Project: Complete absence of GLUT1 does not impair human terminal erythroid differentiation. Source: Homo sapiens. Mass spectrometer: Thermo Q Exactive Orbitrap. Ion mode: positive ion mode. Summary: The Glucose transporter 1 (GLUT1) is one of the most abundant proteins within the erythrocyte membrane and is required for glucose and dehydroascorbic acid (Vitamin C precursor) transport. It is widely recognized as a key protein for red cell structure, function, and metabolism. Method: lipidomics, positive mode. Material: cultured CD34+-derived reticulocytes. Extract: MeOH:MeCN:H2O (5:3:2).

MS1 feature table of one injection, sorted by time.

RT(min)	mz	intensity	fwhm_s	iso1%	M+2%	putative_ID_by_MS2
0.24	132.077	2.6e7	4	-	-
0.24	241.154	2.6e7	4	-	-
0.24	204.123	2.2e7	4	-	-	C9H18NO4+
0.24	162.112	1.9e7	4	-	-	C7H16NO3+
0.24	229.154	1.4e7	4	-	-
0.24	146.117	1.2e7	4	-	-	C7H16NO2+
0.24	383.115	1.0e7	4	-	-
0.24	160.133	8.0e6	4	-	-
0.24	196.865	7.3e6	4	-	-
0.24	198.862	7.1e6	4	-	-
0.24	138.906	2.9e6	4	-	-
0.24	374.036	2.5e6	4	-	-
0.24	140.903	2.0e6	4	-	-
0.24	164.920	1.4e6	4	-	-
0.24	263.073	1.3e6	4	-	-
0.24	195.123	1.1e6	4	-	-
0.24	199.990	1.0e6	5	-	-
0.24	239.149	8.1e5	4	-	-
0.24	323.011	3.4e5	10	-	-
0.26	203.052	3.1e7	5	7	-
0.26	217.104	1.9e7	5	9	-
0.26	261.130	1.4e7	5	10	18
0.26	205.068	1.3e7	5	6	-
0.26	219.026	1.3e7	6	7	7
0.26	164.930	1.1e7	10	-	-
0.26	220.909	9.8e6	3	-	-
0.26	305.157	6.9e6	3	-	-
0.26	222.906	6.5e6	3	-	-
0.26	233.063	6.0e6	5	-	-
0.26	236.883	5.4e6	5	-	-
0.26	202.180	4.6e6	4	-	-
0.26	173.078	4.2e6	5	-	-
0.26	238.880	3.7e6	5	-	-
0.26	244.079	3.1e6	5	-	-
0.26	420.826	3.0e6	3	-	-
0.26	280.865	2.9e6	3	-	-
0.26	278.868	2.8e6	3	-	-
0.26	442.874	2.6e6	5	-	-
0.26	222.888	2.5e6	6	-	-
0.26	444.871	2.5e6	5	-	-
0.26	192.159	2.4e6	6	-	-	Triisopropanolamine, C9H21NO3 [M+H]+
0.26	418.829	2.3e6	3	-	-
0.26	436.800	2.2e6	3	-	-
0.26	302.912	2.0e6	5	-	-
0.26	280.847	2.0e6	5	-	-
0.26	434.803	1.9e6	3	-	-
0.26	360.871	1.8e6	3	-	-
0.26	158.154	1.7e6	5	-	-
0.26	362.868	1.6e6	3	-	-
0.26	357.249	1.6e6	5	-	-
0.26	294.842	1.6e6	3	-	-
0.26	162.951	1.5e6	6	-	-
0.26	349.183	1.5e6	3	-	-
0.26	502.829	1.4e6	3	-	-
0.26	296.839	1.4e6	3	-	-
0.26	304.909	1.4e6	5	-	-
0.26	518.803	1.4e6	5	-	-
0.26	282.844	1.2e6	5	-	-
0.26	438.797	1.2e6	3	-	-
0.26	302.829	1.2e6	5	-	-
0.26	296.821	1.0e6	5	-	-
0.26	356.777	1.0e6	3	-	-
0.26	354.779	9.8e5	3	-	-
0.26	249.037	8.8e5	3	-	-
0.26	135.003	8.7e5	6	-	-
0.26	224.885	8.1e5	6	-	-
0.26	154.058	7.7e5	6	-	-
0.26	304.826	7.1e5	6	-	-
0.26	240.878	6.9e5	5	-	-
0.26	446.868	6.7e5	5	-	-
0.26	189.160	6.7e5	8	-	-
0.26	298.818	6.3e5	5	-	-
0.26	191.040	6.1e5	6	-	-
0.26	390.010	3.8e5	8	-	-
0.28	244.954	2.5e7	6	4	33
0.28	156.042	6.8e6	4	-	-
0.28	140.068	6.2e6	5	-	-
0.28	277.105	4.0e6	5	-	-
0.28	466.918	3.1e6	6	-	-
0.28	267.088	3.0e6	4	-	-
0.28	321.131	2.7e6	5	-	-
0.28	384.915	2.6e6	6	-	-
0.28	283.062	2.5e6	4	-	-
0.28	233.078	2.3e6	6	-	-
0.28	221.042	2.1e6	5	-	-
0.28	400.889	2.0e6	6	-	-
0.28	468.915	2.0e6	6	-	-
0.28	458.848	2.0e6	5	-	-
0.28	460.845	1.9e6	5	-	-
0.28	386.912	1.6e6	6	-	-
0.28	402.886	1.4e6	6	-	-
0.28	159.063	1.4e6	5	-	-
0.28	376.845	1.2e6	5	-	-
0.28	378.842	1.2e6	5	-	-
0.28	540.851	1.2e6	5	-	-
0.28	542.848	1.2e6	6	-	-
0.28	526.874	1.1e6	5	-	-
0.28	238.862	1.1e6	7	-	-
0.28	524.877	1.1e6	5	-	-
0.28	365.157	1.1e6	5	-	-
